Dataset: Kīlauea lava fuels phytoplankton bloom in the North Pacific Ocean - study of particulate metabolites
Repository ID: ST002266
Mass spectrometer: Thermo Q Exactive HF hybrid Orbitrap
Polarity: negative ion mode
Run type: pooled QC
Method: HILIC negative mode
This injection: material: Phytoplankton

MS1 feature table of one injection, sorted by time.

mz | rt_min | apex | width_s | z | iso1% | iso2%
98.0236 | 3.06 | 6.5e4 | 24 | - | - | -
130.9303 | 3.07 | 1.1e5 | 15 | - | - | -
265.1483 | 3.07 | 1.0e5 | 109 | - | - | -
169.8333 | 3.09 | 2.6e5 | 12 | - | - | -
167.8360 | 3.09 | 2.0e5 | 20 | - | - | -
419.8369 | 3.09 | 8.6e4 | 7 | - | - | -
61.0269 | 3.10 | 1.8e5 | 21 | - | - | -
72.9919 | 3.10 | 9.9e4 | 64 | - | - | -
196.8662 | 3.10 | 9.5e4 | 9 | - | - | -
76.9902 | 3.10 | 7.6e4 | 8 | - | - | -
207.8650 | 3.12 | 3.0e5 | 6 | - | - | -
348.8699 | 3.12 | 2.7e5 | 18 | - | - | -
132.8669 | 3.12 | 2.4e5 | 15 | - | - | -
292.8021 | 3.12 | 2.2e5 | 6 | - | - | -
430.8352 | 3.12 | 2.0e5 | 9 | - | - | -
301.7679 | 3.12 | 1.5e5 | 8 | - | - | -
194.8681 | 3.12 | 1.2e5 | 6 | - | - | -
134.8643 | 3.12 | 1.2e5 | 20 | - | - | -
439.8006 | 3.12 | 1.2e5 | 9 | - | - | -
60.9795 | 3.12 | 1.1e5 | 18 | - | - | -
137.9396 | 3.12 | 1.0e5 | 41 | - | - | -
107.9331 | 3.12 | 7.9e4 | 11 | - | - | -
211.2817 | 3.12 | 7.8e4 | 15 | - | - | -
106.0400 | 3.13 | 3.0e5 | 5 | - | - | -
125.8991 | 3.13 | 3.0e5 | 18 | - | - | -
435.8049 | 3.13 | 2.7e5 | 8 | - | - | -
216.8301 | 3.13 | 2.5e5 | 7 | - | - | -
303.7657 | 3.13 | 2.2e5 | 7 | - | - | -
294.8001 | 3.13 | 2.2e5 | 7 | - | - | -
105.9349 | 3.13 | 1.9e5 | 12 | - | - | -
305.7638 | 3.13 | 1.9e5 | 6 | - | - | -
517.7698 | 3.13 | 1.9e5 | 7 | - | - | -
171.8309 | 3.13 | 1.5e5 | 9 | - | - | -
140.0095 | 3.13 | 1.3e5 | 21 | - | - | -
515.7721 | 3.13 | 1.3e5 | 6 | - | - | -
60.9743 | 3.13 | 1.2e5 | 24 | - | - | -
61.0095 | 3.13 | 1.2e5 | 33 | - | - | -
649.8096 | 3.13 | 1.1e5 | 10 | - | - | -
182.0123 | 3.15 | 1.4e5 | 36 | - | - | -
296.7982 | 3.15 | 1.2e5 | 6 | - | - | -
127.8963 | 3.15 | 1.1e5 | 17 | - | - | -
417.8386 | 3.15 | 5.9e4 | 6 | - | - | -
61.0363 | 3.17 | 1.5e5 | 8 | - | - | -
562.8746 | 3.18 | 2.5e5 | 23 | - | - | -
250.1452 | 3.18 | 8.1e4 | 13 | - | - | -
148.1124 | 3.18 | 7.7e4 | 15 | - | - | -
136.8620 | 3.20 | 6.6e4 | 16 | - | - | -
118.9258 | 3.21 | 9.9e4 | 15 | - | - | -
168.0495 | 3.26 | 2.5e5 | 295 | - | - | -
128.0343 | 3.26 | 5.6e4 | 9 | - | - | -
192.9109 | 3.27 | 9.3e4 | 21 | - | - | -
238.1087 | 3.27 | 8.3e4 | 27 | - | - | -
325.1849 | 3.29 | 9.7e4 | 35 | - | - | -
141.0006 | 3.30 | 1.9e5 | 67 | - | - | -
126.9519 | 3.30 | 1.1e5 | 7 | - | - | -
76.9902 | 3.30 | 7.1e4 | 17 | - | - | -
156.9957 | 3.34 | 8.7e4 | 28 | - | - | -
61.0171 | 3.34 | 8.1e4 | 7 | - | - | -
196.9101 | 3.35 | 3.1e5 | 12 | - | - | -
60.9738 | 3.35 | 9.1e4 | 13 | - | - | -
126.9040 | 3.37 | 1.7e5 | 10 | - | - | -
137.0266 | 3.37 | 7.3e4 | 31 | - | - | -
386.1825 | 3.37 | 6.3e4 | 7 | - | - | -
196.9046 | 3.37 | 5.4e4 | 8 | - | - | -
214.0802 | 3.38 | 2.7e5 | 58 | - | - | -
132.9834 | 3.38 | 6.8e4 | 6 | - | - | -
211.2817 | 3.38 | 6.3e4 | 10 | - | - | -
60.9567 | 3.40 | 2.2e5 | 23 | - | - | -
133.9908 | 3.41 | 1.0e5 | 15 | - | - | -
239.1068 | 3.41 | 6.0e4 | 6 | - | - | -
239.1131 | 3.46 | 6.9e4 | 8 | - | - | -
87.0076 | 3.48 | 6.2e4 | 10 | - | - | -
313.9316 | 3.49 | 6.5e4 | 10 | - | - | -
222.9698 | 3.51 | 7.3e4 | 13 | - | - | -
227.7132 | 3.52 | 1.2e5 | 6 | - | - | -
118.9258 | 3.54 | 7.3e4 | 16 | - | - | -
61.0359 | 3.55 | 1.8e5 | 32 | - | - | -
129.0910 | 3.55 | 6.7e4 | 10 | - | - | -
60.9741 | 3.57 | 1.1e5 | 7 | - | - | -
60.9788 | 3.57 | 1.0e5 | 9 | - | - | -
98.0236 | 3.57 | 1.0e5 | 26 | - | - | -
206.0463 | 3.57 | 8.4e4 | 31 | - | - | -
249.0981 | 3.57 | 8.4e4 | 8 | - | - | -
437.8036 | 3.57 | 6.8e4 | 11 | - | - | -
127.8964 | 3.57 | 5.8e4 | 9 | - | - | -
60.9572 | 3.58 | 1.3e5 | 16 | - | - | -
137.0264 | 3.60 | 7.8e4 | 14 | - | - | -
93.0447 | 3.62 | 1.1e5 | 25 | - | - | -
123.9011 | 3.65 | 2.8e5 | 16 | - | - | -
105.9349 | 3.65 | 6.1e4 | 12 | - | - | -
137.0347 | 3.66 | 1.8e5 | 22 | - | - | -
125.8992 | 3.66 | 1.3e5 | 14 | - | - | -
143.0705 | 3.66 | 6.6e4 | 9 | - | - | -
169.0692 | 3.68 | 2.4e5 | 8 | - | - | -
141.0740 | 3.68 | 8.8e4 | 7 | - | - | -
227.7135 | 3.71 | 9.6e4 | 8 | - | - | -
136.9905 | 3.71 | 6.8e4 | 12 | - | - | -
117.0184 | 3.71 | 6.4e4 | 7 | - | - | -
124.9904 | 3.72 | 1.0e5 | 14 | - | - | -
128.0344 | 3.74 | 6.1e4 | 16 | - | - | -
192.9112 | 3.74 | 5.5e4 | 25 | - | - | -
213.0737 | 3.77 | 3.1e5 | 22 | - | - | -
61.0270 | 3.79 | 2.0e5 | 24 | - | - | -
221.0820 | 3.79 | 1.4e5 | 4 | - | - | -
212.9375 | 3.79 | 8.8e4 | 71 | - | - | -
281.2489 | 3.79 | 8.3e4 | 50 | - | - | -
167.8360 | 3.79 | 7.1e4 | 9 | - | - | -
89.0232 | 3.82 | 1.0e5 | 139 | - | - | -
203.8686 | 3.82 | 9.6e4 | 34 | - | - | -
186.1132 | 3.83 | 1.0e5 | 19 | - | - | -
109.0397 | 3.87 | 1.4e5 | 7 | - | - | -
91.0290 | 3.87 | 1.2e5 | 6 | - | - | -
214.8327 | 3.87 | 8.1e4 | 22 | - | - | -
227.7104 | 3.88 | 1.2e5 | 42 | - | - | -
60.9668 | 3.90 | 1.9e5 | 17 | - | - | -
61.0169 | 3.90 | 1.9e5 | 19 | - | - | -
268.0715 | 3.93 | 1.1e5 | 29 | - | - | -
60.9745 | 3.93 | 1.1e5 | 6 | - | - | -
61.0360 | 3.94 | 1.6e5 | 12 | - | - | -
60.8695 | 3.96 | 3.1e5 | 28 | - | - | -
205.8671 | 3.96 | 8.1e4 | 22 | - | - | -
212.8726 | 3.96 | 5.0e4 | 8 | - | - | -
129.0911 | 3.97 | 6.6e4 | 19 | - | - | -
325.1848 | 3.99 | 6.8e4 | 13 | - | - | -
123.9011 | 4.01 | 2.7e5 | 43 | - | - | -
212.8344 | 4.01 | 6.2e4 | 16 | - | - | -
260.1293 | 4.01 | 5.8e4 | 11 | - | - | -
227.7122 | 4.04 | 1.2e5 | 31 | - | - | -
61.0168 | 4.05 | 2.0e5 | 11 | - | - | -
199.1699 | 4.05 | 1.2e5 | 22 | - | - | -
238.1086 | 4.05 | 7.2e4 | 5 | - | - | -
186.0065 | 4.07 | 2.5e5 | 24 | - | - | -
61.0086 | 4.07 | 1.2e5 | 40 | - | - | -
280.2649 | 4.07 | 1.1e5 | 28 | - | - | -
137.9397 | 4.07 | 1.0e5 | 27 | - | - | -
95.9512 | 4.07 | 5.3e4 | 8 | - | - | -
156.9958 | 4.08 | 6.2e4 | 8 | - | - | -
222.9697 | 4.11 | 5.6e4 | 7 | - | - | -
136.9359 | 4.11 | 5.5e4 | 11 | - | - | -
235.1213 | 4.13 | 1.3e5 | 115 | - | - | -
124.9904 | 4.13 | 6.7e4 | 16 | - | - | -
103.0390 | 4.15 | 2.6e5 | 83 | - | - | -
256.2364 | 4.16 | 2.9e5 | 264 | - | - | -
84.9500 | 4.16 | 2.2e5 | 9 | - | - | -
311.1693 | 4.16 | 1.1e5 | 37 | - | - | -
63.9995 | 4.18 | 8.1e4 | 6 | - | - | -
72.9919 | 4.19 | 7.0e4 | 9 | - | - | -
61.0359 | 4.21 | 1.5e5 | 13 | - | - | -
148.1124 | 4.21 | 8.5e4 | 10 | - | - | -
192.9109 | 4.21 | 6.4e4 | 6 | - | - | -
61.0270 | 4.22 | 2.0e5 | 31 | - | - | -
261.0966 | 4.22 | 2.0e5 | 21 | - | - | -
192.0526 | 4.26 | 4.9e4 | 6 | - | - | -
60.9784 | 4.27 | 8.1e4 | 22 | - | - | -
61.0049 | 4.27 | 8.0e4 | 7 | - | - | -
79.9562 | 4.29 | 1.1e5 | 134 | - | - | -
214.0809 | 4.32 | 2.5e5 | 32 | - | - | -
226.1085 | 4.32 | 6.9e4 | 19 | - | - | -
60.9667 | 4.33 | 1.7e5 | 21 | - | - | -
164.0346 | 4.33 | 1.5e5 | 6 | - | - | -
214.8325 | 4.38 | 6.4e4 | 10 | - | - | -
196.9028 | 4.40 | 5.1e4 | 5 | - | - | -
325.1849 | 4.41 | 7.3e4 | 16 | - | - | -
152.0379 | 4.43 | 1.7e5 | 10 | - | - | -
164.0016 | 4.44 | 1.5e5 | 24 | - | - | -
194.0756 | 4.44 | 1.3e5 | 42 | - | - | -
311.1692 | 4.44 | 9.9e4 | 21 | - | - | -
249.0983 | 4.44 | 7.9e4 | 16 | - | - | -
105.9349 | 4.44 | 6.3e4 | 8 | - | - | -
132.8670 | 4.46 | 8.9e4 | 20 | - | - | -
214.0806 | 4.47 | 2.4e5 | 11 | - | - | -
89.0232 | 4.49 | 9.6e4 | 29 | - | - | -
76.9902 | 4.49 | 7.5e4 | 18 | - | - | -
227.7113 | 4.50 | 1.2e5 | 14 | - | - | -
302.0665 | 4.50 | 9.9e4 | 12 | - | - | -
137.0267 | 4.50 | 8.7e4 | 51 | - | - | -
136.9358 | 4.50 | 6.4e4 | 5 | - | - | -
377.1426 | 4.52 | 1.4e5 | 17 | - | - | -
428.8375 | 4.52 | 1.2e5 | 8 | - | - | -
61.0091 | 4.52 | 1.0e5 | 24 | - | - | -
246.0575 | 4.52 | 9.3e4 | 36 | - | - | -
338.9099 | 4.55 | 7.6e4 | 7 | - | - | -
134.8937 | 4.55 | 7.5e4 | 46 | - | - | -
61.0360 | 4.57 | 1.2e5 | 10 | - | - | -
152.0346 | 4.57 | 6.0e4 | 4 | - | - | -
60.8695 | 4.58 | 2.7e5 | 11 | - | - | -
139.0315 | 4.58 | 1.1e5 | 23 | - | - | -
288.9095 | 4.58 | 6.1e4 | 7 | - | - | -
313.9315 | 4.63 | 6.2e4 | 16 | - | - | -
107.0352 | 4.64 | 2.4e5 | 5 | - | - | -
292.8919 | 4.64 | 2.2e5 | 35 | - | - | -
115.0390 | 4.66 | 1.0e5 | 65 | - | - | -
63.9996 | 4.66 | 7.9e4 | 7 | - | - | -
61.0269 | 4.68 | 1.9e5 | 23 | - | - | -
60.9794 | 4.68 | 1.2e5 | 19 | - | - | -
283.6297 | 4.68 | 8.4e4 | 72 | - | - | -
75.9934 | 4.69 | 6.6e4 | 9 | - | - | -
196.9031 | 4.69 | 4.1e4 | 6 | - | - | -
125.8991 | 4.71 | 1.1e5 | 48 | - | - | -
265.1483 | 4.72 | 1.1e5 | 75 | - | - | -
135.0496 | 4.72 | 5.6e4 | 7 | - | - | -
93.0002 | 4.74 | 3.0e5 | 13 | - | - | -
411.0902 | 4.74 | 1.4e5 | 27 | - | - | -
137.0265 | 4.74 | 9.6e4 | 19 | - | - | -
74.9896 | 4.74 | 9.1e4 | 11 | - | - | -
129.0911 | 4.74 | 6.2e4 | 8 | - | - | -
238.1087 | 4.74 | 5.7e4 | 7 | - | - | -
173.9569 | 4.75 | 2.2e5 | 89 | - | - | -
60.9742 | 4.75 | 1.1e5 | 18 | - | - | -
211.2818 | 4.75 | 6.5e4 | 8 | - | - | -
338.9100 | 4.77 | 1.1e5 | 15 | - | - | -
170.0817 | 4.77 | 6.7e4 | 16 | - | - | -
132.9833 | 4.82 | 5.7e4 | 8 | - | - | -
199.1699 | 4.83 | 1.1e5 | 92 | - | - | -
132.8669 | 4.83 | 8.7e4 | 23 | - | - | -
239.1131 | 4.83 | 6.5e4 | 12 | - | - | -
61.0360 | 4.85 | 1.4e5 | 16 | - | - | -
137.9397 | 4.86 | 1.1e5 | 50 | - | - | -
246.0576 | 4.86 | 7.4e4 | 15 | - | - | -
84.0079 | 4.88 | 1.0e5 | 78 | - | - | -
196.9033 | 4.88 | 7.0e4 | 10 | - | - | -
286.9124 | 4.89 | 1.3e5 | 53 | - | - | -
60.9741 | 4.89 | 1.2e5 | 25 | - | - | -
233.1545 | 4.89 | 7.4e4 | 10 | - | - | -
118.9258 | 4.92 | 7.7e4 | 16 | - | - | -
61.0096 | 4.94 | 9.3e4 | 26 | - | - | -
132.9834 | 4.96 | 6.2e4 | 6 | - | - | -
60.9567 | 4.97 | 2.0e5 | 33 | - | - | -
310.9025 | 4.97 | 1.6e5 | 41 | - | - | -
156.9433 | 4.97 | 1.5e5 | 20 | - | - | -
72.9919 | 4.97 | 1.2e5 | 37 | - | - | -
87.0076 | 4.97 | 6.3e4 | 13 | - | - | -
215.8376 | 5.03 | 2.8e5 | 11 | - | - | -
318.7378 | 5.03 | 2.6e5 | 6 | - | - | -
224.8034 | 5.05 | 1.8e5 | 9 | - | - | -
171.1384 | 5.05 | 1.2e5 | 56 | - | - | -
438.8081 | 5.05 | 1.2e5 | 9 | - | - | -
227.7076 | 5.06 | 1.2e5 | 72 | - | - | -
226.8010 | 5.06 | 1.1e5 | 10 | - | - | -
129.0911 | 5.06 | 5.1e4 | 4 | - | - | -
217.8358 | 5.08 | 1.4e5 | 11 | - | - | -
60.9669 | 5.08 | 1.2e5 | 7 | - | - | -
212.8724 | 5.10 | 7.1e4 | 14 | - | - | -
61.0358 | 5.11 | 1.2e5 | 11 | - | - | -
273.0766 | 5.13 | 1.4e5 | 11 | - | - | -
280.2648 | 5.13 | 1.2e5 | 57 | - | - | -
214.0802 | 5.14 | 2.8e5 | 30 | - | - | -
63.9913 | 5.14 | 1.2e5 | 13 | - | - | -
146.9651 | 5.17 | 2.8e5 | 10 | - | - | -
61.0091 | 5.17 | 9.4e4 | 9 | - | - | -
313.9316 | 5.19 | 2.0e5 | 18 | - | - | -
61.0269 | 5.19 | 1.8e5 | 27 | - | - | -
137.0266 | 5.19 | 1.1e5 | 12 | - | - | -
156.9957 | 5.19 | 7.3e4 | 36 | - | - | -
60.9669 | 5.24 | 1.1e5 | 6 | - | - | -
167.0531 | 5.27 | 6.7e4 | 7 | - | - | -
117.0183 | 5.28 | 9.9e4 | 9 | - | - | -
61.0043 | 5.30 | 9.9e4 | 18 | - | - | -
125.8989 | 5.33 | 8.9e4 | 46 | - | - | -
61.0094 | 5.33 | 8.7e4 | 16 | - | - | -
152.0379 | 5.36 | 8.5e4 | 12 | - | - | -
194.9395 | 5.38 | 1.3e5 | 76 | - | - | -
105.9349 | 5.38 | 8.7e4 | 5 | - | - | -
338.9101 | 5.38 | 8.4e4 | 33 | - | - | -
206.0463 | 5.38 | 7.4e4 | 7 | - | - | -
288.9094 | 5.38 | 6.0e4 | 6 | - | - | -
239.1130 | 5.42 | 6.3e4 | 17 | - | - | -
61.0171 | 5.44 | 1.1e5 | 8 | - | - | -
134.9722 | 5.44 | 5.5e4 | 8 | - | - | -
136.0394 | 5.44 | 5.2e4 | 9 | - | - | -
135.9442 | 5.47 | 2.4e5 | 169 | - | - | -
135.0967 | 5.47 | 1.5e5 | 25 | - | - | -
178.0805 | 5.47 | 1.1e5 | 20 | - | - | -
136.9358 | 5.47 | 8.0e4 | 10 | - | - | -
61.0359 | 5.48 | 1.4e5 | 10 | - | - | -
390.1759 | 5.48 | 1.2e5 | 29 | - | - | -
325.1848 | 5.48 | 8.5e4 | 74 | - | - | -
75.9934 | 5.48 | 6.1e4 | 10 | - | - | -
268.0715 | 5.52 | 1.1e5 | 35 | - | - | -
76.9902 | 5.52 | 9.0e4 | 9 | - | - | -
313.9315 | 5.53 | 7.1e4 | 11 | - | - | -
222.9696 | 5.53 | 6.2e4 | 8 | - | - | -
180.0934 | 5.55 | 1.8e5 | 24 | - | - | -
227.7112 | 5.55 | 1.2e5 | 21 | - | - | -
79.9561 | 5.55 | 9.7e4 | 33 | - | - | -
428.8371 | 5.55 | 7.5e4 | 13 | - | - | -
148.1124 | 5.55 | 5.7e4 | 31 | - | - | -
128.0343 | 5.55 | 5.5e4 | 9 | - | - | -
220.9980 | 5.56 | 8.3e4 | 16 | - | - | -
72.9919 | 5.56 | 8.0e4 | 6 | - | - | -
211.2818 | 5.56 | 6.2e4 | 17 | - | - | -
172.0067 | 5.59 | 2.3e5 | 16 | - | - | -
61.0360 | 5.59 | 1.4e5 | 11 | - | - | -
60.9667 | 5.61 | 1.9e5 | 5 | - | - | -
233.9243 | 5.61 | 8.5e4 | 9 | - | - | -
136.0395 | 5.61 | 6.8e4 | 9 | - | - | -
196.9033 | 5.61 | 6.0e4 | 21 | - | - | -
61.0169 | 5.64 | 1.3e5 | 7 | - | - | -
411.0903 | 5.66 | 1.9e5 | 47 | - | - | -
61.0041 | 5.66 | 1.2e5 | 7 | - | - | -
116.9491 | 5.67 | 5.8e4 | 8 | - | - | -
61.0088 | 5.69 | 1.2e5 | 20 | - | - | -
129.0911 | 5.70 | 8.8e4 | 8 | - | - | -
165.0188 | 5.70 | 7.0e4 | 6 | - | - | -
87.0076 | 5.70 | 6.0e4 | 8 | - | - | -
112.9982 | 5.72 | 6.6e4 | 7 | - | - | -
137.0267 | 5.73 | 1.1e5 | 74 | - | - | -
156.9957 | 5.73 | 8.1e4 | 30 | - | - | -
157.0117 | 5.73 | 4.1e4 | 6 | - | - | -
281.2491 | 5.75 | 7.4e4 | 9 | - | - | -
111.0189 | 5.77 | 2.7e5 | 25 | - | - | -
293.8915 | 5.77 | 8.0e4 | 29 | - | - | -
164.0346 | 5.78 | 1.2e5 | 56 | - | - | -
137.9396 | 5.78 | 1.1e5 | 54 | - | - | -
61.0047 | 5.78 | 8.6e4 | 7 | - | - | -
234.9214 | 5.78 | 8.3e4 | 18 | - | - | -
227.7111 | 5.80 | 1.1e5 | 6 | - | - | -
366.0358 | 5.83 | 1.4e5 | 104 | - | - | -
279.0391 | 5.83 | 1.0e5 | 23 | - | - | -
99.9247 | 5.83 | 1.0e5 | 37 | - | - | -
61.0039 | 5.83 | 8.5e4 | 8 | - | - | -
199.1698 | 5.85 | 1.0e5 | 13 | - | - | -
60.9776 | 5.85 | 8.1e4 | 13 | - | - | -
129.0912 | 5.85 | 7.0e4 | 16 | - | - | -
61.0166 | 5.86 | 8.2e4 | 7 | - | - | -
222.9697 | 5.86 | 6.2e4 | 18 | - | - | -
164.0711 | 5.88 | 1.1e5 | 23 | - | - | -
206.0464 | 5.88 | 7.5e4 | 17 | - | - | -
226.1085 | 5.88 | 7.2e4 | 20 | - | - | -
238.1086 | 5.89 | 8.7e4 | 23 | - | - | -
140.0708 | 5.89 | 6.8e4 | 9 | - | - | -
311.1693 | 5.92 | 1.0e5 | 14 | - | - | -
60.9744 | 5.92 | 8.9e4 | 13 | - | - | -
310.9025 | 5.97 | 2.0e5 | 87 | - | - | -
227.7075 | 5.97 | 1.2e5 | 12 | - | - | -
313.9315 | 5.97 | 9.1e4 | 12 | - | - | -
141.0006 | 6.02 | 1.9e5 | 81 | - | - | -
61.0095 | 6.02 | 1.1e5 | 10 | - | - | -
136.9359 | 6.02 | 8.1e4 | 26 | - | - | -
61.0270 | 6.03 | 2.1e5 | 86 | - | - | -
473.2834 | 6.05 | 1.2e5 | 22 | - | - | -
109.0397 | 6.05 | 1.1e5 | 13 | - | - | -
192.9109 | 6.05 | 9.2e4 | 29 | - | - | -
268.9464 | 6.06 | 3.1e5 | 29 | - | - | -
214.0805 | 6.06 | 2.9e5 | 44 | - | - | -
428.8374 | 6.06 | 1.1e5 | 39 | - | - | -
72.9919 | 6.06 | 9.1e4 | 26 | - | - | -
87.0076 | 6.06 | 5.6e4 | 8 | - | - | -
60.9810 | 6.10 | 2.9e5 | 6 | - | - | -
77.9684 | 6.10 | 2.2e5 | 188 | - | - | -
60.9572 | 6.10 | 1.7e5 | 19 | - | - | -
211.2818 | 6.10 | 5.5e4 | 6 | - | - | -
280.2649 | 6.11 | 9.8e4 | 45 | - | - | -
99.9246 | 6.11 | 9.1e4 | 12 | - | - | -
233.9243 | 6.11 | 8.1e4 | 32 | - | - | -
239.1130 | 6.11 | 6.7e4 | 17 | - | - | -
170.0817 | 6.13 | 7.4e4 | 8 | - | - | -
61.0367 | 6.13 | 7.3e4 | 8 | - | - | -
238.1280 | 6.14 | 2.1e5 | 103 | - | - | -
288.9095 | 6.16 | 8.6e4 | 37 | - | - | -
293.8914 | 6.16 | 6.8e4 | 7 | - | - | -
286.9124 | 6.20 | 1.6e5 | 48 | - | - | -
206.0464 | 6.20 | 6.5e4 | 9 | - | - | -
61.0091 | 6.22 | 1.0e5 | 8 | - | - | -
196.9032 | 6.22 | 5.1e4 | 10 | - | - | -
292.8919 | 6.24 | 2.8e5 | 86 | - | - | -
199.1699 | 6.24 | 1.0e5 | 39 | - | - | -
129.0911 | 6.24 | 6.9e4 | 8 | - | - | -
132.9834 | 6.25 | 6.8e4 | 8 | - | - | -
98.0236 | 6.27 | 8.3e4 | 25 | - | - | -
115.0390 | 6.28 | 8.8e4 | 22 | - | - | -
346.9239 | 6.30 | 1.6e5 | 29 | - | - | -
60.9740 | 6.30 | 1.1e5 | 21 | - | - | -
79.9562 | 6.33 | 3.0e5 | 30 | - | - | -
95.9831 | 6.34 | 1.5e5 | 30 | - | - | -
61.0167 | 6.34 | 1.1e5 | 12 | - | - | -
192.9109 | 6.34 | 7.1e4 | 7 | - | - | -
306.0691 | 6.36 | 1.5e5 | 28 | - | - | -
311.1691 | 6.36 | 1.0e5 | 27 | - | - | -
170.0816 | 6.38 | 6.9e4 | 8 | - | - | -
128.0343 | 6.38 | 6.4e4 | 14 | - | - | -
61.0097 | 6.41 | 1.1e5 | 9 | - | - | -
227.7061 | 6.41 | 8.5e4 | 11 | - | - | -
117.0910 | 6.41 | 5.4e4 | 11 | - | - | -
148.1124 | 6.42 | 9.4e4 | 23 | - | - | -
338.9097 | 6.42 | 9.2e4 | 21 | - | - | -
99.9247 | 6.44 | 9.9e4 | 63 | - | - | -
211.2817 | 6.44 | 6.6e4 | 10 | - | - | -
143.1069 | 6.47 | 1.4e5 | 19 | - | - | -
109.0397 | 6.49 | 2.2e5 | 7 | - | - | -
61.0091 | 6.49 | 1.1e5 | 16 | - | - | -
348.8697 | 6.50 | 8.7e4 | 7 | - | - | -
214.0812 | 6.55 | 2.5e5 | 9 | - | - | -
473.2832 | 6.55 | 9.1e4 | 27 | - | - | -
116.9490 | 6.55 | 7.8e4 | 13 | - | - | -
95.9750 | 6.55 | 6.7e4 | 11 | - | - | -
61.0359 | 6.58 | 1.4e5 | 68 | - | - | -
170.0817 | 6.58 | 7.6e4 | 8 | - | - | -
60.9668 | 6.59 | 1.5e5 | 22 | - | - | -
61.0169 | 6.61 | 1.1e5 | 18 | - | - | -
